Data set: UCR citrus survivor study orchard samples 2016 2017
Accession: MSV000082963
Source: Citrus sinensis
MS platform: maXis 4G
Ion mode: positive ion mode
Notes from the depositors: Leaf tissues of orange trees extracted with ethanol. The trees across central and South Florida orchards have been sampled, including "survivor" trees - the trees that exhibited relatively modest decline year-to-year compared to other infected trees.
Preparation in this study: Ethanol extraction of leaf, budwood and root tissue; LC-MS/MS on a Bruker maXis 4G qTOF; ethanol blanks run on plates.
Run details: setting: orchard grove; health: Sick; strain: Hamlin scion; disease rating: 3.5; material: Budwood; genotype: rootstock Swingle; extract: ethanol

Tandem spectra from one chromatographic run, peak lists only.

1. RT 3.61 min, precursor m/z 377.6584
155.121,0.033
177.067,0.045
184.112,0.032
197.047,0.033
237.067,0.030
266.043,0.035
300.374,0.032
337.142,0.037
340.657,0.033
350.749,0.041
354.899,0.042
362.658,0.072
363.158,0.071
368.656,0.080
369.153,0.067
375.122,0.041
376.106,0.040
377.659,1.000

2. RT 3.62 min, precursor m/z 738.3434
145.033,0.199
165.093,0.172
207.065,0.242
287.102,0.137
320.019,0.145
325.107,0.227
338.065,0.129
347.150,0.141
368.095,0.160
485.794,0.133
563.149,0.160
575.320,0.172
602.284,0.164
610.116,0.141
665.341,0.137
692.364,0.129
736.368,0.129
738.342,1.000

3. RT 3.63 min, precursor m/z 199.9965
85.026,0.094
92.987,0.084
128.947,0.081
131.051,0.081
140.968,0.211
146.969,0.110
148.022,0.081
153.029,0.107
154.047,0.071
158.004,0.247
174.980,0.136
176.015,0.250
176.042,0.094
181.954,0.075
185.048,0.104
187.990,0.078
190.061,0.162
199.997,1.000

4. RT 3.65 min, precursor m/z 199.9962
124.983,0.097
125.000,0.086
152.955,0.065
157.017,0.079
157.899,0.122
157.963,0.097
158.006,0.201
159.945,0.047
175.968,0.223
176.010,0.183
176.950,0.115
176.978,0.360
177.985,0.162
185.040,0.108
194.990,0.255
199.999,1.000

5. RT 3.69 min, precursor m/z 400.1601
116.047,0.043
134.059,1.000
135.063,0.134
296.113,0.216
375.735,0.051
400.162,0.511

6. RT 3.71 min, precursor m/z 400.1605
81.034,0.097
133.996,0.103
134.059,1.000
135.066,0.093
147.011,0.093
191.108,0.103
196.032,0.097
205.171,0.093
216.108,0.190
278.101,0.114
285.155,0.103
296.111,0.252
297.087,0.097
308.691,0.100
318.384,0.093
332.043,0.097
368.880,0.097
398.063,0.100

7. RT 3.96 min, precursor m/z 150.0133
105.030,0.100
122.023,0.133
125.973,0.091
128.020,0.066
130.955,0.062
131.995,0.120
134.993,0.087
137.055,0.133
146.028,0.108
150.016,1.000

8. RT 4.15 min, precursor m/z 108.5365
87.005,0.351
95.033,0.312
96.011,1.000
96.071,0.325
103.997,0.442

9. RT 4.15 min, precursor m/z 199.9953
103.895,0.068
106.039,0.078
106.990,0.065
125.002,0.165
140.969,0.086
158.005,0.184
174.981,0.068
175.969,0.195
176.013,0.246
176.983,0.141
179.019,0.097
182.103,0.078
193.984,0.068
194.048,0.097
194.993,0.238
196.077,0.084
197.060,0.159
199.996,1.000

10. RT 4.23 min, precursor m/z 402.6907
96.027,0.016
130.065,0.157
131.068,0.023
170.062,0.016
213.057,0.014
247.128,0.020
282.070,0.014
327.139,0.016
331.167,0.018
338.162,0.038
339.159,0.041
339.657,0.018
353.152,0.019
367.173,0.015
381.151,0.019
388.695,0.057
389.188,0.031
402.690,1.000

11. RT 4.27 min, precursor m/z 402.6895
130.064,0.169
237.113,0.023
241.118,0.026
297.138,0.018
320.962,0.021
325.158,0.021
337.155,0.024
338.162,0.031
339.158,0.038
348.029,0.024
349.157,0.023
353.128,0.027
353.167,0.049
353.683,0.018
380.191,0.024
388.687,0.018
389.199,0.069
402.689,1.000

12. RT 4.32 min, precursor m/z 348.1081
83.080,0.069
107.031,0.087
125.097,0.074
191.023,0.069
227.072,0.077
233.170,0.082
242.048,0.066
248.053,0.066
276.048,0.135
277.045,0.079
277.704,0.112
291.101,0.087
301.057,0.079
317.167,0.084
318.065,0.084
329.017,0.097
333.080,0.214
348.109,1.000

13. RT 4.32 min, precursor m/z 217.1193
95.085,0.154
98.965,0.173
106.037,0.164
139.041,0.264
150.943,0.191
153.020,0.191
157.060,0.245
158.023,0.354
167.003,0.164
170.041,1.000
178.026,0.136
180.007,0.154
182.052,0.673
184.957,0.164
193.055,1.000
202.025,0.173
211.001,0.227
214.038,0.245

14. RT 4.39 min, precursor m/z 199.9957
116.975,0.063
125.003,0.092
134.939,0.120
138.953,0.106
145.105,0.088
150.004,0.088
153.954,0.102
158.001,0.144
158.962,0.063
175.977,0.113
176.011,0.056
176.041,0.085
176.979,0.528
192.990,0.102
194.046,0.130
194.064,0.123
194.993,0.106
199.994,1.000

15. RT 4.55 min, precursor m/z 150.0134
91.050,0.080
110.000,0.080
114.970,0.051
122.018,0.169
128.019,0.084
132.000,0.165
132.905,0.089
141.047,0.122
146.030,0.270
150.015,1.000

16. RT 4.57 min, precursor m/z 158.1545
102.091,0.328
106.971,0.098
106.990,0.102
116.976,0.172
125.002,0.467
128.028,0.139
133.980,0.115
135.989,0.074
141.961,0.229
142.984,0.201
143.988,0.221
153.954,0.057
158.152,1.000

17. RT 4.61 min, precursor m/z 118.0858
95.009,0.076
118.086,1.000

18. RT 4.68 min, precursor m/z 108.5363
87.004,0.443
97.512,0.385
98.512,1.000
105.535,0.104
106.520,0.240

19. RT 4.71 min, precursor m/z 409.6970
130.065,0.074
131.067,0.007
170.058,0.008
261.093,0.005
299.106,0.006
339.156,0.008
345.170,0.014
360.180,0.025
373.688,0.006
374.178,0.009
374.684,0.007
388.894,0.009
395.697,0.010
396.194,0.009
400.697,0.006
402.701,0.005
409.697,1.000

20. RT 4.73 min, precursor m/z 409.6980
130.064,0.051
131.065,0.007
170.058,0.009
299.101,0.007
325.082,0.007
331.666,0.007
338.661,0.009
339.657,0.008
345.167,0.013
360.177,0.016
360.684,0.010
367.200,0.008
374.180,0.009
374.679,0.007
388.893,0.012
395.702,0.011
396.710,0.008
409.698,1.000

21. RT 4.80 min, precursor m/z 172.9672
102.967,0.062
104.002,0.055
108.984,0.095
121.996,0.059
130.002,0.088
131.006,0.084
132.003,0.125
142.985,0.194
143.027,0.106
145.093,0.103
149.027,0.081
149.959,0.077
150.014,1.000
151.021,0.128
166.983,0.077
167.952,0.201
170.027,0.084
170.044,0.220

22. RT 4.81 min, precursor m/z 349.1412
141.022,0.107
141.053,0.104
173.979,0.111
188.998,0.100
195.056,0.085
210.077,0.093
221.090,0.096
230.930,0.100
242.957,0.100
247.085,0.122
267.242,0.137
270.232,0.111
273.921,0.100
285.918,0.111
301.117,0.122
325.182,0.119
332.869,0.104
349.137,1.000

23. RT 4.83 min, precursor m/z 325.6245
95.010,0.390
201.096,0.377
219.068,0.403
222.079,0.377
227.071,0.559
239.070,1.000
241.009,0.455
245.083,0.520
270.076,0.390
271.097,0.649
272.117,0.390
282.091,0.584
283.117,0.442
284.053,0.377
285.107,0.688
288.936,0.442
290.086,0.416
313.088,0.390

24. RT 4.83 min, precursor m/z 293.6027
125.997,0.233
147.078,0.241
197.085,0.276
199.078,0.276
201.088,0.371
208.093,0.259
213.071,0.233
214.105,0.276
228.072,0.293
242.095,0.250
247.018,0.224
251.068,0.750
252.074,0.276
260.100,0.233
269.085,0.396
274.262,0.328
282.092,1.000
291.098,0.396

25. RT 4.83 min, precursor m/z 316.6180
147.083,0.042
147.121,0.057
149.058,0.269
150.061,0.045
206.077,0.043
207.101,0.075
215.085,0.046
216.088,0.064
229.084,0.044
237.092,0.066
246.082,0.074
259.100,0.059
273.092,0.077
282.094,1.000
285.092,0.060
291.102,0.081
294.104,0.176
315.087,0.074

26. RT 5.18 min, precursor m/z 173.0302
84.961,0.087
122.003,0.087
122.020,0.087
124.999,0.100
128.919,0.091
132.000,0.203
133.976,0.125
148.045,0.108
149.023,0.104
149.940,0.186
149.987,0.095
150.014,1.000
150.959,0.130
151.024,0.108
151.977,0.186
168.024,0.108
169.090,0.130
170.043,0.125

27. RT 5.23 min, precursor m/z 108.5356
87.001,0.349
96.009,0.240
97.512,0.050
98.512,1.000
101.953,0.084
105.514,0.126

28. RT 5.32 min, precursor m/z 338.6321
81.033,0.090
98.975,0.157
116.985,0.160
140.047,0.096
149.055,0.090
158.014,0.222
159.122,0.093
176.026,0.124
201.084,0.101
208.053,0.096
221.099,0.146
229.104,0.090
230.087,0.121
234.087,0.216
243.095,0.214
252.101,0.098
285.115,0.093
337.108,1.000

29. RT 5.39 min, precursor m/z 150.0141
88.954,0.081
105.034,0.052
109.074,0.105
110.003,0.133
117.058,0.129
123.992,0.100
132.004,0.200
146.026,0.124
147.043,0.176
150.015,1.000

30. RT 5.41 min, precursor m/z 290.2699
79.057,0.121
99.117,0.114
138.916,0.083
201.093,0.080
211.953,0.118
214.066,0.166
229.082,0.097
242.246,0.336
249.922,0.104
251.068,0.287
258.010,0.093
266.067,0.114
269.019,0.086
269.074,0.114
275.072,0.083
276.236,0.083
285.009,0.097
290.266,1.000

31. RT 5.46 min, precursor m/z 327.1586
148.976,0.063
168.057,0.068
173.132,0.063
203.033,0.119
204.947,0.068
213.055,0.081
231.208,0.071
239.071,0.298
245.117,0.149
255.064,0.134
273.913,0.096
285.109,0.316
286.109,0.093
296.025,0.066
297.108,0.235
298.916,0.099
316.686,0.068
327.162,1.000

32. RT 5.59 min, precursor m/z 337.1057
89.021,0.076
111.045,0.079
124.993,0.082
143.090,0.094
159.038,0.113
187.107,0.101
206.876,0.072
221.027,0.104
259.054,0.091
261.064,0.123
268.940,0.088
298.894,0.085
308.898,0.110
315.098,0.132
321.385,0.104
330.921,0.082
335.215,0.101
337.108,1.000

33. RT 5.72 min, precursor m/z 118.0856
115.943,0.086
118.086,1.000

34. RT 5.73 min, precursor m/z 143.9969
84.959,0.291
99.090,0.102
102.015,0.098
115.962,0.049
120.981,0.045
121.964,0.102
122.018,1.000
122.086,0.102
132.997,0.164
133.982,0.143
137.969,0.070
144.000,0.229

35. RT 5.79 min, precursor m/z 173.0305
88.017,0.122
131.062,0.068
131.930,0.077
132.004,0.306
133.009,0.144
150.017,1.000
156.052,0.185
170.010,0.126
170.043,0.189

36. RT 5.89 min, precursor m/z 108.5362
87.002,0.260
94.967,0.163
96.011,1.000
98.885,0.154

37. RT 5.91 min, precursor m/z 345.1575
147.027,0.094
163.078,0.098
169.042,0.114
203.061,0.094
230.086,0.094
233.042,0.098
237.066,0.106
245.079,0.169
264.131,0.373
293.052,0.251
296.854,0.106
306.905,0.118
308.895,0.098
309.171,0.141
312.390,0.098
319.357,0.114
320.895,0.114
345.154,1.000

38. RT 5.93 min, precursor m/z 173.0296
84.959,0.079
109.101,0.113
114.970,0.167
122.019,0.069
132.007,0.118
133.004,0.089
133.979,0.148
140.030,0.089
141.071,0.069
143.050,0.103
150.012,1.000
155.975,0.118
156.974,0.305

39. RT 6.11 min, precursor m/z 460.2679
119.085,0.731
135.082,0.103
145.044,0.103
167.062,0.100
281.138,0.307
282.135,0.180
329.998,0.106
341.872,0.109
350.882,0.156
352.869,0.091
356.844,0.121
357.819,0.100
394.808,0.100
414.200,0.094
415.211,1.000
416.216,0.195
454.751,0.097
460.270,0.561

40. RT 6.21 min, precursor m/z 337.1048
85.101,0.109
131.002,0.071
161.136,0.075
177.011,0.078
179.107,0.112
186.871,0.084
269.907,0.075
295.046,0.118
303.902,0.075
309.923,0.099
310.075,0.109
311.969,0.106
313.092,0.071
327.143,0.071
332.247,0.115
335.167,0.121
335.219,0.304
337.102,1.000

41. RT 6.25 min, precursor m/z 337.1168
125.014,0.462
127.012,0.097
129.073,0.066
198.093,0.033
201.051,0.028
256.740,0.029
256.941,0.035
276.911,0.033
288.914,0.032
297.924,0.028
304.844,0.034
312.938,0.053
314.283,0.031
315.819,0.031
325.090,0.029
335.193,0.044
335.217,0.057
337.119,1.000

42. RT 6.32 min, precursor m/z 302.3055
175.028,0.102
199.946,0.102
201.012,0.106
208.041,0.094
212.244,0.106
214.245,0.086
229.092,0.090
231.924,0.065
235.925,0.098
248.948,0.143
259.927,0.094
263.143,0.139
264.151,0.078
277.078,0.086
282.924,0.102
290.080,0.098
292.891,0.122
302.309,1.000

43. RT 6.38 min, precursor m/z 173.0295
84.950,0.081
122.019,0.118
131.078,0.045
131.931,0.065
132.004,0.102
150.014,1.000
152.034,0.118
158.075,0.089
168.026,0.073
173.030,0.102

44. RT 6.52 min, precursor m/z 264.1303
97.027,0.077
98.974,0.088
149.012,0.232
153.098,0.116
156.022,0.095
156.043,0.414
167.021,0.084
193.952,0.105
201.948,0.088
209.034,0.133
224.923,0.081
230.084,0.088
230.936,0.182
231.024,0.095
240.015,0.081
261.957,0.095
262.104,0.098
264.131,1.000

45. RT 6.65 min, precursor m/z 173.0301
84.080,0.153
84.961,0.104
88.951,0.119
119.948,0.129
130.961,0.069
132.004,0.119
145.074,0.129
149.941,0.119
149.984,0.139
150.014,1.000
152.014,0.104
173.028,0.129

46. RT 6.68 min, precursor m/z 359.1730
125.016,0.035
149.013,0.089
156.035,0.083
182.038,0.040
219.050,0.039
237.058,0.059
262.919,0.085
270.888,0.036
278.144,0.055
284.040,0.036
293.052,0.040
327.104,0.038
335.902,0.036
344.045,0.040
345.102,0.039
345.902,0.039
347.048,0.040
359.172,1.000

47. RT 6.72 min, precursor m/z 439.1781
95.083,0.070
165.022,0.102
174.961,0.065
177.055,0.098
219.064,1.000
220.066,0.083
238.945,0.087
275.852,0.072
280.174,0.113
326.056,0.074
354.983,0.065
376.870,0.085
385.945,0.072
391.840,0.074
393.179,0.072
421.107,0.080
421.164,0.554
439.174,0.350

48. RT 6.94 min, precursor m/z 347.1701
152.984,0.069
156.039,0.161
159.043,0.072
191.031,0.098
203.027,0.144
227.014,0.078
228.059,0.083
233.901,0.075
259.097,0.078
266.149,0.083
271.911,0.072
295.103,0.132
296.008,0.101
308.908,0.083
310.934,0.101
323.080,0.072
331.216,0.149
347.173,1.000

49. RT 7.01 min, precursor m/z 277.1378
81.070,0.054
114.024,0.058
132.001,0.060
149.012,0.199
156.035,0.081
161.843,0.060
199.961,0.058
216.968,0.064
227.033,0.058
229.991,0.108
234.953,0.103
235.942,0.060
246.051,0.056
252.928,0.060
253.002,0.079
256.005,0.058
264.079,0.070
277.139,1.000

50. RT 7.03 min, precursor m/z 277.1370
79.023,0.093
97.098,0.079
121.104,0.087
124.031,0.082
145.997,0.079
149.013,0.180
162.935,0.074
176.046,0.074
177.005,0.085
206.978,0.076
212.914,0.074
229.985,0.082
234.949,0.153
244.911,0.074
244.939,0.082
252.964,0.134
268.890,0.131
277.139,1.000

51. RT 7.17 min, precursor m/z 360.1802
131.000,0.104
149.011,0.169
200.041,0.120
291.097,0.116
301.132,0.125
308.100,0.125
311.222,0.129
315.080,0.129
327.891,0.120
328.892,0.112
329.901,0.241
333.906,0.112
337.011,0.116
337.413,0.112
339.014,0.112
339.390,0.141
344.119,0.129
360.184,1.000

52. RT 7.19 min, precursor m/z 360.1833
95.084,0.098
149.011,0.187
152.981,0.102
158.030,0.132
201.037,0.094
222.886,0.132
256.844,0.102
279.154,0.132
285.870,0.217
286.874,0.111
293.065,0.106
293.938,0.098
311.794,0.119
320.890,0.157
343.084,0.098
349.103,0.157
349.388,0.136
360.178,1.000

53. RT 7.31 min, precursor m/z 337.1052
185.015,0.066
229.086,0.042
257.068,0.042
278.282,0.046
286.217,0.052
292.097,0.046
294.928,0.072
299.907,0.060
306.904,0.054
307.913,0.081
308.910,0.074
310.105,0.091
312.139,0.060
319.176,0.060
320.076,0.042
330.917,0.093
334.046,0.044
337.106,1.000

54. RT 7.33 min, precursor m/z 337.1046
102.968,0.074
173.098,0.090
184.078,0.084
224.977,0.100
228.912,0.067
254.871,0.114
267.897,0.084
268.064,0.077
276.097,0.087
276.905,0.077
291.190,0.134
294.927,0.067
312.933,0.107
313.935,0.074
320.906,0.117
326.887,0.077
335.213,0.147
337.105,1.000

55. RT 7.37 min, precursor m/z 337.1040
110.071,0.088
151.115,0.084
165.017,0.126
173.021,0.076
194.060,0.084
207.060,0.084
276.893,0.076
292.138,0.168
297.920,0.107
299.891,0.107
304.166,0.088
304.890,0.095
308.884,0.084
312.930,0.088
312.984,0.099
314.110,0.156
322.226,0.076
337.108,1.000

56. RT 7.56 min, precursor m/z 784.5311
157.133,0.091
185.129,0.139
199.180,0.137
227.175,0.110
228.171,0.094
233.161,0.153
261.160,0.132
296.242,0.091
298.215,0.173
374.250,0.084
445.280,0.151
472.779,0.084
491.828,0.084
524.378,0.084
558.368,0.128
643.441,0.100
655.749,0.094
784.532,1.000

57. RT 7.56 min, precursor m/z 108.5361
82.013,0.167
87.004,1.000
96.013,0.161
106.036,0.161

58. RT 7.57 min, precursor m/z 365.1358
175.037,0.124
250.923,0.134
301.863,0.129
305.859,0.139
313.384,0.129
318.911,0.134
324.114,0.153
325.040,0.124
327.185,0.172
327.910,0.120
334.078,0.124
337.212,0.158
338.900,0.153
343.081,0.144
345.070,0.120
346.895,0.148
349.742,0.134
365.137,1.000

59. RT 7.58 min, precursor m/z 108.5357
86.007,0.216
87.005,1.000
96.009,0.838
104.027,0.252

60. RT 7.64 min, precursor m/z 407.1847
117.998,0.192
153.020,1.000
165.014,0.301
179.077,0.301
197.136,0.212
213.095,0.321
223.113,0.282
223.935,0.224
247.247,0.224
295.293,0.199
333.095,0.231
333.116,0.404
348.889,0.192
351.130,0.596
368.808,0.192
369.869,0.237
383.849,0.218
397.356,0.199

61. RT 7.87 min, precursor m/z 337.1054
81.065,0.125
98.979,0.148
125.011,0.082
131.082,0.098
230.930,0.086
250.876,0.094
260.919,0.141
269.790,0.133
269.909,0.102
272.889,0.129
294.919,0.168
299.235,0.125
299.903,0.086
308.913,0.094
317.110,0.090
322.906,0.129
325.167,0.102
337.106,1.000

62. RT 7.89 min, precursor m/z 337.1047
149.008,0.097
167.103,0.101
175.037,0.101
187.030,0.147
190.959,0.097
193.192,0.084
221.998,0.097
234.955,0.105
286.934,0.092
288.899,0.130
289.844,0.113
315.886,0.118
317.176,0.109
326.885,0.113
330.690,0.134
333.390,0.088
335.281,0.126
337.104,1.000

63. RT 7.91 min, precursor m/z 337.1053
124.064,0.105
210.896,0.081
223.172,0.128
272.033,0.105
273.890,0.097
290.900,0.085
294.926,0.093
297.181,0.132
299.908,0.093
307.338,0.140
308.909,0.205
314.211,0.093
316.903,0.081
326.918,0.124
328.947,0.081
330.869,0.128
330.935,0.132
337.105,1.000

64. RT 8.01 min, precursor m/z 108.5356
87.004,0.409
90.270,0.101
96.507,0.076
98.013,0.097
98.512,1.000
105.014,0.138
106.523,0.110
108.536,0.101

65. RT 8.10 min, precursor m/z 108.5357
87.003,0.089
96.007,0.092
97.028,0.074
98.512,1.000
98.626,0.074
103.521,0.086

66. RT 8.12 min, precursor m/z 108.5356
86.009,0.623
87.001,0.208
88.023,1.000
96.006,0.509
96.022,0.623
98.014,0.755

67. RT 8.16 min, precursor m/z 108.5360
77.997,0.115
87.003,0.354
88.017,0.061
89.517,0.072
98.483,0.104
98.512,1.000
106.535,0.080

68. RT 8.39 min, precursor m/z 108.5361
86.504,0.064
90.505,0.090
95.037,0.175
96.009,0.321
98.510,1.000

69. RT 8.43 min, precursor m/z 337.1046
89.060,0.074
151.094,0.133
163.065,0.070
190.037,0.086
208.867,0.070
213.052,0.094
213.928,0.102
232.167,0.141
279.157,0.078
280.106,0.086
284.986,0.145
286.931,0.105
296.878,0.113
312.930,0.172
315.108,0.133
319.290,0.102
331.225,0.082
337.103,1.000

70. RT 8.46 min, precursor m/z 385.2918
135.118,0.096
190.067,0.060
269.988,0.078
304.849,0.060
313.385,0.100
313.978,0.089
329.065,0.078
330.880,0.125
335.929,0.071
340.880,0.078
343.337,0.078
350.172,0.082
360.973,0.082
365.093,0.082
367.338,0.085
375.090,0.107
380.872,0.078
385.291,1.000

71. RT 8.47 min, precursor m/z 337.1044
103.077,0.127
170.947,0.106
238.956,0.086
248.949,0.131
255.875,0.102
280.951,0.147
289.229,0.102
294.018,0.106
295.902,0.090
304.116,0.106
308.212,0.147
312.867,0.114
314.919,0.086
315.038,0.163
321.296,0.122
323.384,0.167
335.029,0.102
337.102,1.000

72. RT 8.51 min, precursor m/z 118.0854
109.029,0.084
118.087,1.000

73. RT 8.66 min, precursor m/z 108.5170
86.507,0.067
87.002,0.139
97.501,0.072
97.520,0.085
98.511,1.000
105.011,0.119

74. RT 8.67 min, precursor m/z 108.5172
86.010,0.324
96.008,1.000
98.012,0.562
